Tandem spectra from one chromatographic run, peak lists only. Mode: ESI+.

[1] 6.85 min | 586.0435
VS (over 50%): 558.013 | S (20 to 50%): 475.995 559.018 586.042 | M (5 to 20%): 148.971 165.091 207.970 216.993 259.092 301.134 306.953 331.944 370.100 373.954 416.955 462.242 496.022 539.257

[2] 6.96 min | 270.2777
VS (over 50%): 105.067 119.084 131.086 135.116 143.081 145.100 147.113 159.115 166.076 171.118 173.131 203.145 228.145 258.198 270.276 | S (20 to 50%): 160.087 199.152 213.164

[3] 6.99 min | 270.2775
VS (over 50%): 135.081 145.102 258.196 270.275 | S (20 to 50%): 109.104 111.080 129.074 137.096 143.081 149.096 159.118 163.114 189.130 199.151 201.160 213.131 215.143 217.154

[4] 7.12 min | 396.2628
VS (over 50%): 229.158 | M (5 to 20%): 111.076 230.158 230.200 244.183 257.186 258.190 303.226 311.199 315.156 323.199 336.241 339.186 340.202 349.236 379.260 380.266 381.239

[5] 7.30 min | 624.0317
VS (over 50%): 622.029 | M (5 to 20%): 477.988 540.005 558.016 | W (up to 5%): 331.952 393.971 413.976 415.971 455.987 475.992 624.031

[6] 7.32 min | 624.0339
VS (over 50%): 622.029 | M (5 to 20%): 540.004 | W (up to 5%): 331.953 393.969 415.971 455.984 475.993 477.988 558.014 624.030

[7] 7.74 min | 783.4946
VS (over 50%): 523.469 | S (20 to 50%): 524.475 525.472 | M (5 to 20%): 95.070 109.101 123.115 125.137 137.129 137.148 207.214 251.169 299.257 361.796 378.685 397.187 597.640 632.195 643.987

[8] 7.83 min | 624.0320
VS (over 50%): 622.028 | M (5 to 20%): 477.989 540.005 | W (up to 5%): 393.969 413.976 415.971 455.986 475.993 558.015 624.033

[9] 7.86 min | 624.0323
VS (over 50%): 622.029 | M (5 to 20%): 477.987 540.005 | W (up to 5%): 331.952 393.970 413.976 415.973 455.985 475.992 541.007 558.015

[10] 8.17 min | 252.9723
VS (over 50%): 115.963 117.958 | S (20 to 50%): 119.954 133.968 | M (5 to 20%): 100.886 103.051 110.072 116.958 118.057 118.966 126.969 137.022 154.959 190.873 193.078 198.868 207.951 229.958

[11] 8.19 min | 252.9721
VS (over 50%): 115.962 | S (20 to 50%): 117.959 119.952 | M (5 to 20%): 81.025 95.086 97.956 100.966 114.970 116.962 128.963 128.984 133.971 145.963 156.070 184.014 188.930 196.061 231.070

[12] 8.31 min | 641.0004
VS (over 50%): 602.020 | M (5 to 20%): 217.142 286.989 330.990 367.211 371.436 378.205 398.260 415.881 455.982 464.117 541.244 558.029 582.012 603.018 604.013 604.818 618.969

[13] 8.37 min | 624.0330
VS (over 50%): 622.029 | M (5 to 20%): 540.004 | W (up to 5%): 331.954 393.969 415.971 455.986 475.993 477.989 558.015 624.032

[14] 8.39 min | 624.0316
VS (over 50%): 622.029 | M (5 to 20%): 477.988 540.005 | W (up to 5%): 393.969 455.986 475.992 558.014 624.031

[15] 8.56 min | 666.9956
VS (over 50%): 622.025 | S (20 to 50%): 623.019 | M (5 to 20%): 104.057 116.074 245.079 266.125 281.153 314.154 325.036 341.182 374.107 417.248 419.080 480.719 507.211 539.999 557.999 617.986

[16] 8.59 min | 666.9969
VS (over 50%): 622.031 | S (20 to 50%): 540.005 623.025 | M (5 to 20%): 125.990 211.144 294.186 313.201 327.197 359.180 393.972 410.193 417.963 422.221 476.992 477.994 541.133 602.022 659.271

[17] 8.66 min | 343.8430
VS (over 50%): 110.071 | S (20 to 50%): 147.115 195.077 268.130 278.145 | M (5 to 20%): 95.059 101.111 120.079 130.085 157.102 181.093 184.106 203.123 226.153 231.126 244.169 295.176 296.158

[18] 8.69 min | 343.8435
VS (over 50%): 110.071 | S (20 to 50%): 122.072 138.065 147.111 155.091 244.161 266.160 341.177 | M (5 to 20%): 129.064 129.103 130.084 161.106 187.954 195.074 240.129 274.151 295.174 325.699

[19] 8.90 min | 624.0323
VS (over 50%): 622.029 | M (5 to 20%): 477.987 540.005 | W (up to 5%): 393.969 413.975 415.970 455.986 475.992 558.014

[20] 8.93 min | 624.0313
VS (over 50%): 622.029 | M (5 to 20%): 540.005 | W (up to 5%): 393.970 455.985 475.991 477.988 558.015

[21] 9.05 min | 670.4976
VS (over 50%): 622.024 | S (20 to 50%): 540.005 602.017 623.022 | M (5 to 20%): 171.013 226.001 245.119 295.193 380.803 387.242 409.010 456.005 477.987 497.082 537.191 540.996 582.012 624.027

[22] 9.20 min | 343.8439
VS (over 50%): 110.070 | S (20 to 50%): 129.106 189.956 240.136 244.165 | M (5 to 20%): 105.922 133.070 139.101 152.070 155.108 167.095 167.118 186.131 187.953 231.134 243.969 261.974 283.167

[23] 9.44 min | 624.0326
VS (over 50%): 622.029 | M (5 to 20%): 477.989 540.005 | W (up to 5%): 393.969 415.970 455.986 475.992 558.015

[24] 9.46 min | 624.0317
VS (over 50%): 622.029 | M (5 to 20%): 540.004 | W (up to 5%): 331.952 393.969 455.984 475.992 477.988 558.015 624.031

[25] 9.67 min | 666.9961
VS (over 50%): 622.025 | S (20 to 50%): 623.037 | M (5 to 20%): 131.935 150.062 173.130 356.195 359.173 369.130 425.105 428.966 468.274 486.735 526.283 540.007 557.781 602.021 610.650 633.209

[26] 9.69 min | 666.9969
VS (over 50%): 622.024 | S (20 to 50%): 602.036 623.027 | M (5 to 20%): 129.101 154.048 241.130 280.141 281.193 328.226 341.164 354.129 379.172 389.173 402.317 413.990 558.015 590.155 596.833

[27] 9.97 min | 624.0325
VS (over 50%): 622.029 | M (5 to 20%): 540.005 | W (up to 5%): 393.970 413.975 415.972 455.986 475.992 477.988 558.014 624.033

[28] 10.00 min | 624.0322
VS (over 50%): 622.029 | M (5 to 20%): 540.005 | W (up to 5%): 393.968 413.975 455.986 475.992 477.988 541.007 558.015 624.031

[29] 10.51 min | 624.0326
VS (over 50%): 622.029 | M (5 to 20%): 477.987 540.005 | W (up to 5%): 393.968 413.976 455.987 475.993 558.014 624.030

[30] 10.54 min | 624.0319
VS (over 50%): 622.029 | M (5 to 20%): 540.004 | W (up to 5%): 331.952 393.970 413.976 415.971 455.986 475.991 477.987 558.016 624.032

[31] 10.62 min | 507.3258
VS (over 50%): 507.325 | S (20 to 50%): 211.144 | M (5 to 20%): 126.070 133.102 161.013 168.070 187.071 195.085 202.108 209.119 222.112 258.767 283.093 287.153 310.383 328.244 369.779 381.176

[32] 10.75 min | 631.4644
VS (over 50%): 327.228 | S (20 to 50%): 328.229 | M (5 to 20%): 117.087 133.088 140.902 301.143 302.252 306.024 311.227 314.245 321.236 322.246 325.213 329.236 339.185 343.228 349.183 351.254

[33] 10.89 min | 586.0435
VS (over 50%): 558.015 | S (20 to 50%): 475.997 | M (5 to 20%): 189.112 263.166 287.236 301.175 313.271 321.232 331.950 352.946 393.966 413.972 423.295 455.976 494.013 495.990 559.015 586.042

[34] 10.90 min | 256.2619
VS (over 50%): 256.264 | M (5 to 20%): 96.098 97.067 100.075 102.091 115.049 116.105 120.081 131.085 141.072 160.121 180.090 183.117 195.141 196.053 196.130 203.132 212.081

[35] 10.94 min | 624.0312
VS (over 50%): 622.028 | M (5 to 20%): 540.005 | W (up to 5%): 393.969 413.975 455.986 475.992 477.987 558.013 624.031

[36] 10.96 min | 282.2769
VS (over 50%): 109.101 111.081 131.086 134.097 137.098 145.102 149.134 155.080 157.106 169.104 187.147 197.130 211.153 229.156 241.154 243.172 267.212 269.194

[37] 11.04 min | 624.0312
VS (over 50%): 622.029 | M (5 to 20%): 477.988 540.004 | W (up to 5%): 393.969 455.985 475.992 558.015 624.030

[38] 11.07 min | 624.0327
VS (over 50%): 622.029 | M (5 to 20%): 477.987 540.005 | W (up to 5%): 393.970 455.985 475.991 558.015 624.031

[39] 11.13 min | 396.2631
VS (over 50%): 229.157 379.260 | S (20 to 50%): 109.104 163.070 188.122 323.200 339.199 380.263 381.240 | M (5 to 20%): 230.156 243.181 244.181 283.134 285.189 285.217 304.322 340.200 349.129

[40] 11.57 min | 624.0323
VS (over 50%): 622.029 | M (5 to 20%): 477.989 540.005 558.015 | W (up to 5%): 331.953 393.970 413.977 415.971 455.986 475.994 541.009 624.033

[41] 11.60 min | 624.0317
VS (over 50%): 622.029 | M (5 to 20%): 477.989 540.005 558.016 | W (up to 5%): 331.953 393.968 413.977 415.972 455.987 475.994 624.030

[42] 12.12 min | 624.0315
VS (over 50%): 622.028 | M (5 to 20%): 540.003 | W (up to 5%): 393.969 413.975 455.985 475.992 477.987 558.014 624.032

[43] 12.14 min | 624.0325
VS (over 50%): 622.029 | M (5 to 20%): 477.988 540.005 | W (up to 5%): 331.953 393.969 415.971 455.985 475.993 558.015 624.034

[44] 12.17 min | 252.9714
VS (over 50%): 115.962 117.958 | M (5 to 20%): 48.049 99.950 111.075 116.926 118.973 119.954 121.098 122.096 125.958 135.969 139.979 165.079 170.909 170.945 231.953 235.878

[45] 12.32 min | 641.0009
VS (over 50%): 602.017 | S (20 to 50%): 110.072 217.113 540.000 562.000 603.023 622.022 | M (5 to 20%): 129.104 157.142 204.978 233.144 344.159 403.158 438.687 509.487 518.000 599.979 637.958

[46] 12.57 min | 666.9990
VS (over 50%): 622.025 | M (5 to 20%): 110.073 129.105 133.063 139.094 217.122 244.090 249.156 261.126 290.922 301.924 419.045 458.877 476.000 540.995 546.850 602.014 623.024

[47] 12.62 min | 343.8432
VS (over 50%): 110.071 | S (20 to 50%): 147.110 184.106 213.087 244.162 288.146 319.061 | M (5 to 20%): 112.088 120.079 121.044 144.098 156.091 167.084 231.120 273.049 274.155 295.196 323.650

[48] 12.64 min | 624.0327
VS (over 50%): 622.029 | M (5 to 20%): 477.988 540.005 | W (up to 5%): 393.969 455.986 475.992 558.014

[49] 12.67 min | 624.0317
VS (over 50%): 622.029 | M (5 to 20%): 477.988 540.004 | W (up to 5%): 393.969 415.971 455.986 475.991 558.014 624.031

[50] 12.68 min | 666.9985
VS (over 50%): 622.026 | M (5 to 20%): 129.069 211.146 233.134 309.186 329.718 341.226 398.229 434.422 456.513 463.526 520.018 540.000 602.020 622.102 623.032 623.965 643.560

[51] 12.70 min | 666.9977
VS (over 50%): 622.025 | M (5 to 20%): 167.110 169.980 187.117 236.969 248.974 289.034 356.661 405.721 471.947 540.003 596.139 602.022 603.851 623.036 624.034 641.096 663.305

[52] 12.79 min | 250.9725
VS (over 50%): 115.959 | S (20 to 50%): 133.968 | M (5 to 20%): 93.046 96.981 99.990 113.963 128.066 134.974 135.898 138.995 151.921 152.945 164.084 168.857 176.119 211.979 222.136 235.201

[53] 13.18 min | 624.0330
VS (over 50%): 622.029 | M (5 to 20%): 477.988 540.004 | W (up to 5%): 331.952 393.969 413.975 455.985 475.992 558.015 624.031

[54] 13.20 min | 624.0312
VS (over 50%): 622.029 | M (5 to 20%): 477.988 540.005 | W (up to 5%): 393.969 415.970 455.986 475.992 558.015 624.032

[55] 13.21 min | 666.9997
VS (over 50%): 622.027 | S (20 to 50%): 623.032 | M (5 to 20%): 247.931 248.990 268.992 415.975 436.849 453.177 475.983 477.992 478.995 540.001 558.020 578.446 598.048 599.930 602.019 624.030

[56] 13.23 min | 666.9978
VS (over 50%): 622.026 | M (5 to 20%): 136.107 177.081 280.865 311.019 318.965 347.149 381.836 454.841 455.995 487.222 491.117 540.006 602.025 603.031 622.193 623.029 624.032

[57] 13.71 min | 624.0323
VS (over 50%): 622.029 | M (5 to 20%): 477.987 540.004 | W (up to 5%): 331.952 393.969 455.986 475.992 558.014 624.030

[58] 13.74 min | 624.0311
VS (over 50%): 622.029 | M (5 to 20%): 540.005 | W (up to 5%): 393.970 455.987 475.992 477.988 558.014 624.031

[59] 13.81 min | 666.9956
VS (over 50%): 622.025 | M (5 to 20%): 129.067 229.164 230.113 233.121 239.137 243.110 360.984 385.164 512.570 514.101 520.024 528.268 539.995 603.031 623.025 624.809 629.291

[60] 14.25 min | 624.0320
VS (over 50%): 622.029 | M (5 to 20%): 477.989 540.005 | W (up to 5%): 331.953 393.970 413.976 415.972 455.986 475.994 558.015 624.032

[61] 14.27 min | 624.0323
VS (over 50%): 622.029 | M (5 to 20%): 477.988 540.005 | W (up to 5%): 331.953 393.969 413.975 415.972 455.986 475.992 541.007 558.014 624.032

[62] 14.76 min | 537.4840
VS (over 50%): 535.321 | S (20 to 50%): 537.484 | M (5 to 20%): 95.086 109.099 140.040 165.163 184.062 187.109 222.073 232.113 241.105 308.194 308.941 386.991 393.352 489.329 491.257 526.391

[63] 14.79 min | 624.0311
VS (over 50%): 622.028 | M (5 to 20%): 477.987 540.004 | W (up to 5%): 393.969 455.985 475.992 558.014 624.030

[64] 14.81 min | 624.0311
VS (over 50%): 622.028 | M (5 to 20%): 540.004 | W (up to 5%): 393.969 455.985 475.991 477.988 558.014 624.030

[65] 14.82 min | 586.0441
VS (over 50%): 558.013 586.048 | S (20 to 50%): 475.993 | M (5 to 20%): 133.089 204.969 229.092 234.086 245.938 255.178 349.069 391.970 393.968 413.972 433.971 455.985 458.102 493.970 559.017

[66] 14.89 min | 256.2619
VS (over 50%): 256.262 | M (5 to 20%): 88.075 91.051 100.075 102.092 103.055 111.077 114.944 116.111 139.112 143.081 149.087 156.045 158.170 185.094 212.119 213.042 214.214

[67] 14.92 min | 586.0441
VS (over 50%): 558.014 | S (20 to 50%): 475.990 586.046 | M (5 to 20%): 226.978 254.087 289.942 291.940 301.142 309.179 315.232 319.220 320.657 331.945 391.985 393.969 495.998 514.317 559.017

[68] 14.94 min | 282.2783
VS (over 50%): 109.102 123.115 131.085 143.088 149.093 155.086 156.174 158.070 159.118 161.098 163.144 169.102 171.082 183.118 189.122 201.130 213.130 226.126

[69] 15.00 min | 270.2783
VS (over 50%): 201.162 258.199 270.276 | S (20 to 50%): 102.090 105.069 107.086 109.098 121.099 135.078 145.099 161.093 171.115 188.123 201.125 215.143 | M (5 to 20%): 97.065 119.085 255.204

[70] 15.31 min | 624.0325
VS (over 50%): 622.028 | M (5 to 20%): 477.990 540.005 | W (up to 5%): 331.951 393.968 413.977 415.970 455.986 475.992 541.007 558.016 624.031

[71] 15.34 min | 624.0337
VS (over 50%): 622.029 | M (5 to 20%): 477.987 540.005 558.014 | W (up to 5%): 331.952 351.960 393.969 413.976 415.972 455.988 475.991 541.006 624.034

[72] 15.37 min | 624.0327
VS (over 50%): 622.029 | M (5 to 20%): 393.970 477.988 540.006 558.014 | W (up to 5%): 331.955 351.960 413.976 415.972 455.987 475.992 541.010 624.033

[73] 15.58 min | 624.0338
VS (over 50%): 622.029 | M (5 to 20%): 477.989 540.005 558.016 | W (up to 5%): 331.952 393.969 413.977 415.971 455.985 475.993 541.010 624.034

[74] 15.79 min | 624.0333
VS (over 50%): 622.029 | M (5 to 20%): 477.988 540.006 | W (up to 5%): 331.953 393.970 413.976 415.970 455.986 475.992 558.015 624.029

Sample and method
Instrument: maXis
Run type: blank
Dataset: Cave Bacteria Metabolic Profiling
MassIVE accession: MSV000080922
